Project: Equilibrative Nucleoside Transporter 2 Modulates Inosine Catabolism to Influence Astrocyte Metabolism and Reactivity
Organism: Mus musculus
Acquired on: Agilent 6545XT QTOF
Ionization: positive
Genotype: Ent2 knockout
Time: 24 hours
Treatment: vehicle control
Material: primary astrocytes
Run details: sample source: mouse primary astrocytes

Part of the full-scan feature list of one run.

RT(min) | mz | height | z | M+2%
11.18 | 447.344 | 2.8e2 | - | -
11.18 | 84.045 | 3.6e2 | - | -
11.18 | 85.065 | 2.4e2 | - | -
11.21 | 55.054 | 4.0e2 | - | -
11.21 | 129.102 | 3.2e2 | - | -
11.21 | 116.070 | 3.2e2 | - | -
11.21 | 123.055 | 2.8e2 | - | -
11.23 | 184.073 | 3.2e2 | - | -
11.28 | 125.071 | 3.6e2 | - | -
11.28 | 112.095 | 2.7e2 | - | -
11.29 | 111.080 | 4.4e2 | - | -
11.29 | 121.064 | 3.0e2 | - | -
11.30 | 413.265 | 4.7e2 | - | -
11.30 | 156.139 | 3.7e2 | - | -
11.30 | 391.283 | 3.4e2 | - | -
11.32 | 104.071 | 1.4e3 | - | -
11.32 | 200.094 | 2.7e2 | - | -
11.33 | 194.117 | 1.0e3 | - | -
11.33 | 73.085 | 3.8e2 | - | -
11.33 | 128.070 | 3.3e2 | - | -
11.33 | 153.138 | 3.1e2 | - | -
11.34 | 399.346 | 6.1e2 | - | -
11.34 | 112.077 | 3.0e2 | - | -
11.37 | 124.076 | 3.0e2 | - | -
11.38 | 100.075 | 3.7e2 | - | -
11.38 | 165.054 | 3.0e2 | - | -
11.39 | 222.112 | 7.0e2 | - | -
11.41 | 425.362 | 5.7e2 | - | -
11.41 | 122.096 | 3.4e2 | - | -
11.41 | 111.044 | 3.2e2 | - | -
11.42 | 438.100 | 3.7e2 | - | -
11.43 | 183.101 | 2.9e2 | - | -
11.43 | 84.045 | 4.2e2 | - | -
11.44 | 149.023 | 7.9e2 | - | -
11.47 | 108.044 | 4.5e2 | - | -
11.47 | 449.358 | 4.4e2 | - | -
11.48 | 447.343 | 6.5e2 | - | -
11.48 | 418.103 | 2.9e2 | - | -
11.48 | 119.087 | 2.9e2 | - | -
11.49 | 421.328 | 7.1e2 | - | -
11.52 | 237.194 | 3.4e2 | - | -
11.52 | 235.060 | 2.8e2 | - | -
11.53 | 137.097 | 3.4e2 | - | -
11.53 | 463.317 | 3.3e2 | - | -
11.54 | 153.138 | 3.5e2 | - | -
11.54 | 100.076 | 3.3e2 | - | -
11.54 | 70.065 | 3.2e2 | - | -
11.54 | 152.070 | 2.6e2 | - | -
11.55 | 437.097 | 1.4e3 | - | -
11.55 | 79.054 | 3.6e2 | - | -
11.56 | 107.086 | 3.7e2 | - | -
11.56 | 202.105 | 3.6e2 | - | -
11.57 | 111.044 | 2.8e2 | - | -
11.58 | 436.112 | 4.4e2 | - | -
11.60 | 200.094 | 4.2e2 | - | -
11.61 | 112.095 | 2.4e2 | - | -
11.63 | 166.086 | 2.8e2 | - | -
11.65 | 123.055 | 3.3e2 | - | -
11.65 | 155.107 | 2.7e2 | - | -
11.66 | 203.222 | 3.4e2 | - | -
11.68 | 680.478 | 4.5e2 | - | -
11.68 | 183.101 | 3.6e2 | - | -
11.71 | 129.102 | 3.6e2 | - | -
11.72 | 721.503 | 2.5e2 | - | -
11.73 | 663.452 | 4.3e2 | - | -
11.73 | 418.101 | 2.5e2 | - | -
11.74 | 119.086 | 3.5e2 | - | -
11.74 | 83.050 | 2.7e2 | - | -
11.75 | 183.101 | 4.1e2 | - | -
11.75 | 141.091 | 3.4e2 | - | -
11.77 | 109.064 | 4.4e2 | - | -
11.78 | 55.054 | 3.8e2 | - | -
11.78 | 112.095 | 2.8e2 | - | -
11.80 | 125.071 | 3.6e2 | - | -
11.82 | 304.898 | 6.8e2 | - | -
11.82 | 320.873 | 3.8e2 | - | -
11.84 | 124.085 | 2.7e2 | - | -
11.85 | 132.077 | 3.5e2 | - | -
11.87 | 157.169 | 3.1e2 | - | -
11.87 | 181.123 | 3.9e2 | - | -
11.90 | 152.070 | 3.1e2 | - | -
11.92 | 758.219 | 5.1e2 | 1 | -
11.92 | 105.954 | 3.7e2 | - | -
11.92 | 155.069 | 3.5e2 | - | -
11.93 | 84.045 | 3.2e2 | - | -
11.95 | 124.077 | 3.8e2 | - | -
11.97 | 109.064 | 4.3e2 | - | -
11.97 | 359.124 | 3.2e2 | - | -
11.98 | 393.286 | 3.1e2 | - | -
11.98 | 83.050 | 2.5e2 | - | -
11.99 | 449.358 | 3.5e2 | - | -
11.99 | 157.169 | 3.1e2 | - | -
11.99 | 125.096 | 3.0e2 | - | -
12.00 | 181.123 | 3.1e2 | - | -
12.02 | 84.045 | 3.3e2 | - | -
12.03 | 108.044 | 4.5e2 | - | -
12.04 | 463.316 | 2.8e2 | - | -
12.05 | 619.180 | 3.7e2 | - | -
12.07 | 153.138 | 3.7e2 | - | -
12.09 | 152.070 | 2.9e2 | - | -
12.10 | 124.076 | 3.8e2 | - | -
12.12 | 79.054 | 4.3e2 | - | -
12.12 | 85.065 | 3.4e2 | - | -
12.12 | 109.064 | 4.5e2 | - | -
12.13 | 250.987 | 4.9e2 | - | -
12.14 | 111.044 | 3.5e2 | - | -
12.17 | 147.169 | 3.1e2 | - | -
12.20 | 152.070 | 3.8e2 | - | -
12.21 | 429.239 | 3.1e2 | - | -
12.22 | 225.131 | 2.4e2 | - | -
12.22 | 237.195 | 3.5e2 | - | -
12.23 | 142.122 | 3.2e2 | - | -
12.24 | 119.086 | 3.1e2 | - | -
12.25 | 55.054 | 3.5e2 | - | -
12.26 | 125.096 | 3.0e2 | - | -
12.29 | 211.133 | 3.5e2 | - | -
12.29 | 124.085 | 3.0e2 | - | -
12.30 | 101.060 | 7.3e2 | - | -
12.31 | 112.095 | 2.9e2 | - | -
12.32 | 129.102 | 4.3e2 | - | -
12.33 | 137.096 | 5.3e2 | - | -
12.34 | 109.064 | 5.3e2 | - | -
12.34 | 239.127 | 2.7e2 | - | -
12.35 | 111.044 | 3.5e2 | - | -
12.36 | 288.289 | 3.5e2 | - | -
12.36 | 429.239 | 2.8e2 | - | -
12.37 | 463.317 | 3.2e2 | - | -
12.37 | 79.054 | 3.1e2 | - | -
12.39 | 250.891 | 2.6e2 | - | -
12.41 | 329.156 | 3.1e2 | - | -
12.42 | 139.094 | 2.8e2 | - | -
12.44 | 123.081 | 1.5e3 | - | -
12.44 | 119.086 | 4.3e2 | - | -
12.44 | 95.060 | 3.2e2 | - | -
12.45 | 112.095 | 3.1e2 | - | -
12.45 | 157.169 | 2.7e2 | - | -
12.47 | 109.101 | 5.6e2 | - | -
12.47 | 109.064 | 5.2e2 | - | -
12.47 | 123.117 | 4.1e2 | - | -
12.48 | 113.060 | 7.5e2 | - | -
12.48 | 108.044 | 4.3e2 | - | -
12.48 | 429.239 | 3.2e2 | - | -
12.48 | 83.085 | 2.7e2 | - | -
12.51 | 141.091 | 4.7e2 | - | -
12.52 | 82.065 | 3.6e2 | - | -
12.52 | 132.076 | 5.1e2 | - | -
12.52 | 437.301 | 2.9e2 | - | -
12.54 | 288.288 | 4.3e2 | - | -
12.54 | 413.264 | 3.6e2 | - | -
12.55 | 96.080 | 3.3e2 | - | -
12.56 | 250.890 | 2.6e2 | - | -
12.57 | 203.222 | 3.0e2 | - | -
12.57 | 157.086 | 3.7e2 | - | -
12.58 | 165.090 | 3.4e2 | - | -
12.59 | 97.065 | 1.4e3 | - | -
12.59 | 251.982 | 6.6e2 | - | -
12.59 | 391.283 | 4.0e2 | - | -
12.59 | 619.180 | 2.7e2 | - | -
12.60 | 211.133 | 3.1e2 | - | -
12.62 | 156.139 | 8.0e2 | - | -
12.62 | 376.258 | 2.9e2 | - | -
12.62 | 253.141 | 2.7e2 | - | -
12.63 | 109.064 | 6.6e2 | - | -
12.63 | 449.358 | 4.2e2 | - | -
12.64 | 223.976 | 1.3e3 | - | -
12.64 | 107.086 | 4.2e2 | - | -
12.65 | 179.106 | 3.3e2 | - | -
12.67 | 110.096 | 3.4e2 | - | -
12.68 | 169.085 | 6.9e2 | - | -
12.69 | 139.050 | 6.3e2 | - | -
12.69 | 119.086 | 3.9e2 | - | -
12.70 | 112.095 | 4.4e2 | - | -
12.70 | 155.107 | 3.7e2 | - | -
12.70 | 213.992 | 3.2e2 | - | -
12.70 | 185.117 | 2.7e2 | - | -
12.71 | 77.038 | 5.1e2 | - | -
12.71 | 96.080 | 3.5e2 | - | -
12.71 | 110.059 | 2.8e2 | - | -
12.72 | 181.123 | 4.5e2 | - | -
12.72 | 123.055 | 3.2e2 | - | -
12.72 | 82.065 | 2.8e2 | - | -
12.72 | 157.169 | 2.7e2 | - | -
12.74 | 142.122 | 3.9e2 | - | -
12.76 | 95.086 | 8.7e2 | - | -
12.76 | 463.317 | 4.1e2 | - | -
12.78 | 211.133 | 2.9e2 | - | -
12.79 | 112.076 | 2.7e2 | - | -
12.80 | 241.002 | 7.3e2 | - | -
12.80 | 83.050 | 4.7e2 | - | -
12.82 | 449.358 | 3.6e2 | - | -
12.82 | 79.054 | 3.4e2 | - | -
12.83 | 196.169 | 1.2e3 | - | -
12.83 | 183.101 | 4.9e2 | - | -
12.84 | 427.377 | 5.1e2 | - | -
12.84 | 463.317 | 3.3e2 | - | -
12.84 | 139.095 | 3.1e2 | - | -
12.86 | 153.091 | 5.4e2 | - | -
12.86 | 123.055 | 3.1e2 | - | -
12.87 | 142.122 | 4.6e2 | - | -
12.87 | 345.129 | 3.8e2 | - | -
12.89 | 429.239 | 2.7e2 | - | -
12.90 | 437.301 | 2.6e2 | - | -
12.90 | 114.092 | 2.3e2 | - | -
12.91 | 85.065 | 3.7e2 | - | -
12.91 | 193.121 | 2.8e2 | - | -
12.92 | 123.117 | 4.6e2 | - | -
12.93 | 83.050 | 3.6e2 | - | -
12.93 | 239.211 | 3.5e2 | - | -
12.95 | 265.002 | 4.2e2 | - | -
12.95 | 329.156 | 3.9e2 | - | -
12.95 | 222.112 | 3.1e2 | - | -
12.95 | 143.117 | 2.5e2 | - | -
12.96 | 115.076 | 7.5e2 | - | -
12.96 | 139.075 | 5.8e2 | - | -
12.96 | 165.090 | 3.3e2 | - | -
12.96 | 152.070 | 3.6e2 | - | -
12.96 | 100.083 | 3.2e2 | - | -
12.96 | 94.065 | 2.7e2 | - | -
12.97 | 117.110 | 6.0e2 | - | -
12.97 | 176.875 | 2.7e2 | - | -
12.98 | 155.107 | 3.5e2 | - | -
12.99 | 103.086 | 9.0e2 | - | -
12.99 | 266.864 | 3.3e2 | - | -
13.00 | 96.080 | 3.1e2 | - | -
13.01 | 81.070 | 7.4e2 | - | -
13.01 | 109.076 | 6.5e2 | - | -
13.01 | 198.196 | 2.8e2 | - | -
13.01 | 105.954 | 4.5e2 | - | -
13.01 | 139.094 | 3.9e2 | - | -
13.04 | 288.288 | 3.2e2 | - | -
13.04 | 437.302 | 3.0e2 | - | -
13.05 | 137.096 | 5.0e2 | - | -
13.05 | 124.076 | 4.7e2 | - | -
13.05 | 82.065 | 3.7e2 | - | -
13.06 | 136.062 | 5.6e2 | - | -
13.06 | 179.106 | 2.8e2 | - | -
13.06 | 79.054 | 4.3e2 | - | -
13.07 | 195.138 | 5.1e2 | - | -
13.08 | 211.133 | 3.3e2 | - | -
13.08 | 100.082 | 2.9e2 | - | -
13.09 | 112.095 | 4.2e2 | - | -
13.10 | 463.317 | 2.9e2 | - | -
13.12 | 109.064 | 4.8e2 | - | -
13.12 | 74.096 | 3.8e2 | - | -
13.12 | 124.025 | 3.4e2 | - | -
13.13 | 121.101 | 6.8e2 | - | -
13.13 | 112.076 | 3.4e2 | - | -
13.13 | 239.211 | 3.3e2 | - | -
13.15 | 157.169 | 3.3e2 | - | -
13.15 | 96.080 | 3.1e2 | - | -
13.15 | 128.070 | 3.0e2 | - | -
13.16 | 304.898 | 2.9e2 | - | -
13.16 | 138.066 | 1.4e3 | - | -
13.21 | 222.113 | 2.7e2 | - | -
13.23 | 127.074 | 5.0e2 | - | -
13.23 | 155.070 | 4.3e2 | - | -
13.23 | 304.898 | 2.7e2 | - | -
13.24 | 118.122 | 3.5e2 | - | -
13.24 | 463.317 | 3.4e2 | - | -
13.24 | 211.133 | 2.5e2 | - | -
13.25 | 202.105 | 3.9e2 | - | -
13.25 | 139.094 | 3.4e2 | - | -
13.27 | 288.288 | 3.8e2 | - | -
13.27 | 447.343 | 3.1e2 | - | -
13.29 | 81.913 | 4.6e2 | - | -
13.29 | 253.227 | 3.9e2 | - | -
13.29 | 437.301 | 2.5e2 | - | -
13.32 | 153.138 | 3.7e2 | - | -
13.34 | 123.116 | 3.2e2 | - | -
13.35 | 111.044 | 2.8e2 | - | -
13.36 | 198.196 | 2.8e2 | - | -
13.36 | 413.264 | 2.5e2 | - | -
13.36 | 85.065 | 4.0e2 | - | -
13.36 | 447.343 | 3.0e2 | - | -
13.37 | 393.286 | 4.4e2 | - | -
13.38 | 155.069 | 3.8e2 | - | -
13.38 | 79.054 | 3.4e2 | - | -
13.40 | 75.092 | 3.8e2 | - | -
13.40 | 96.080 | 3.8e2 | - | -
13.40 | 83.050 | 3.8e2 | - | -
13.40 | 222.113 | 3.4e2 | - | -
13.40 | 449.357 | 2.7e2 | - | -
13.41 | 125.071 | 5.1e2 | - | -
13.42 | 176.875 | 3.7e2 | - | -
13.42 | 193.120 | 3.5e2 | - | -
13.42 | 425.361 | 2.9e2 | - | -
13.44 | 139.094 | 3.5e2 | - | -
13.46 | 143.117 | 3.7e2 | - | -
13.48 | 413.265 | 2.4e2 | - | -
13.49 | 122.096 | 4.6e2 | - | -
13.49 | 265.003 | 3.5e2 | - | -
13.49 | 82.065 | 3.3e2 | - | -
13.49 | 100.082 | 2.9e2 | - | -
13.50 | 194.117 | 3.8e2 | - | -
13.50 | 112.076 | 3.2e2 | - | -
13.53 | 96.080 | 3.8e2 | - | -
13.53 | 157.086 | 3.4e2 | - | -
13.55 | 109.064 | 5.2e2 | - | -
13.55 | 124.086 | 5.0e2 | - | -
13.56 | 137.096 | 4.2e2 | - | -
13.56 | 79.054 | 3.8e2 | - | -
13.56 | 107.086 | 3.3e2 | - | -
13.56 | 112.076 | 3.2e2 | - | -
13.56 | 425.361 | 2.9e2 | - | -
13.56 | 139.094 | 3.0e2 | - | -
13.57 | 152.070 | 4.3e2 | - | -
13.57 | 141.091 | 3.3e2 | - | -
13.59 | 239.212 | 3.8e2 | - | -
13.59 | 93.070 | 3.8e2 | - | -
13.60 | 153.138 | 4.3e2 | - | -
13.60 | 290.883 | 2.9e2 | - | -
13.63 | 214.179 | 4.6e2 | - | -
13.63 | 184.179 | 3.0e2 | - | -
13.64 | 202.105 | 3.2e2 | - | -
13.67 | 195.138 | 4.1e2 | - | -
13.67 | 137.096 | 3.8e2 | - | -
13.70 | 142.122 | 3.8e2 | - | -
13.71 | 83.050 | 2.8e2 | - | -
13.71 | 112.076 | 2.7e2 | - | -
13.71 | 437.097 | 2.9e2 | - | -
13.72 | 112.095 | 4.2e2 | - | -
13.72 | 118.122 | 3.4e2 | - | -
13.72 | 79.054 | 3.3e2 | - | -
13.74 | 222.113 | 3.0e2 | - | -
13.75 | 156.139 | 5.0e2 | - | -
13.76 | 96.080 | 3.1e2 | - | -
13.76 | 82.065 | 3.8e2 | - | -
13.76 | 290.883 | 3.2e2 | - | -
13.78 | 55.054 | 3.1e2 | - | -
13.79 | 124.076 | 4.3e2 | - | -
13.80 | 122.096 | 4.2e2 | - | -
13.81 | 237.195 | 5.1e2 | - | -
13.81 | 139.051 | 3.3e2 | - | -
13.81 | 141.091 | 3.1e2 | - | -
13.81 | 111.044 | 2.8e2 | - | -
13.82 | 183.101 | 2.7e2 | - | -
13.84 | 82.914 | 4.6e2 | - | -
13.84 | 155.108 | 2.8e2 | - | -
13.85 | 105.953 | 4.1e2 | - | -
13.85 | 181.123 | 3.2e2 | - | -
13.86 | 143.117 | 4.9e2 | - | -
13.88 | 55.054 | 2.4e2 | - | -
13.90 | 137.096 | 3.0e2 | - | -
13.90 | 82.065 | 2.9e2 | - | -
13.92 | 139.094 | 3.6e2 | - | -
13.92 | 93.070 | 3.1e2 | - | -
13.93 | 123.116 | 3.0e2 | - | -
13.95 | 96.080 | 2.9e2 | - | -
13.96 | 124.076 | 4.6e2 | - | -
13.96 | 251.981 | 2.7e2 | - | -
13.98 | 81.913 | 3.6e2 | - | -
13.98 | 288.288 | 3.4e2 | - | -
13.99 | 74.096 | 6.7e2 | - | -
13.99 | 222.113 | 3.0e2 | - | -
13.99 | 391.284 | 2.9e2 | - | -
14.02 | 112.076 | 3.0e2 | - | -
14.04 | 127.074 | 2.8e2 | - | -
14.06 | 129.102 | 9.0e2 | - | -
14.06 | 399.346 | 3.3e2 | - | -
14.08 | 234.917 | 2.9e2 | - | -
14.10 | 93.070 | 3.5e2 | - | -
14.13 | 105.954 | 3.4e2 | - | -
14.15 | 288.288 | 2.9e2 | - | -
14.19 | 222.113 | 3.4e2 | - | -
14.19 | 77.038 | 2.8e2 | - | -
14.25 | 81.913 | 3.8e2 | - | -
14.25 | 110.071 | 3.6e2 | - | -
14.25 | 288.289 | 2.8e2 | - | -
14.28 | 99.972 | 3.2e2 | - | -
14.30 | 82.065 | 3.2e2 | - | -
14.31 | 485.429 | 3.2e2 | - | -
14.33 | 146.925 | 3.1e2 | - | -
14.33 | 234.917 | 3.0e2 | - | -
14.34 | 222.112 | 2.7e2 | - | -
14.35 | 143.117 | 3.1e2 | - | -
14.36 | 194.117 | 3.5e2 | - | -
14.36 | 139.094 | 3.4e2 | - | -
14.39 | 82.914 | 2.7e2 | - | -
14.39 | 263.144 | 2.4e2 | - | -
14.40 | 124.076 | 3.5e2 | - | -
14.42 | 169.085 | 2.8e2 | - | -
14.43 | 121.101 | 4.0e2 | - | -
14.44 | 152.070 | 3.0e2 | - | -
14.45 | 149.023 | 3.3e2 | - | -
14.45 | 81.913 | 3.1e2 | - | -
14.46 | 82.065 | 3.0e2 | - | -
14.50 | 99.973 | 3.7e2 | - | -
14.50 | 263.145 | 2.7e2 | - | -
14.52 | 153.138 | 3.2e2 | - | -
14.54 | 399.346 | 2.9e2 | - | -
14.55 | 169.085 | 2.9e2 | - | -
14.55 | 122.096 | 2.7e2 | - | -
14.57 | 263.145 | 2.7e2 | - | -
14.58 | 74.096 | 3.4e2 | - | -
14.60 | 139.075 | 3.4e2 | - | -
14.62 | 109.101 | 3.7e2 | - | -
14.64 | 101.060 | 3.7e2 | - | -
14.65 | 234.917 | 3.2e2 | - | -
14.65 | 393.285 | 2.9e2 | - | -
14.66 | 78.955 | 3.2e2 | - | -
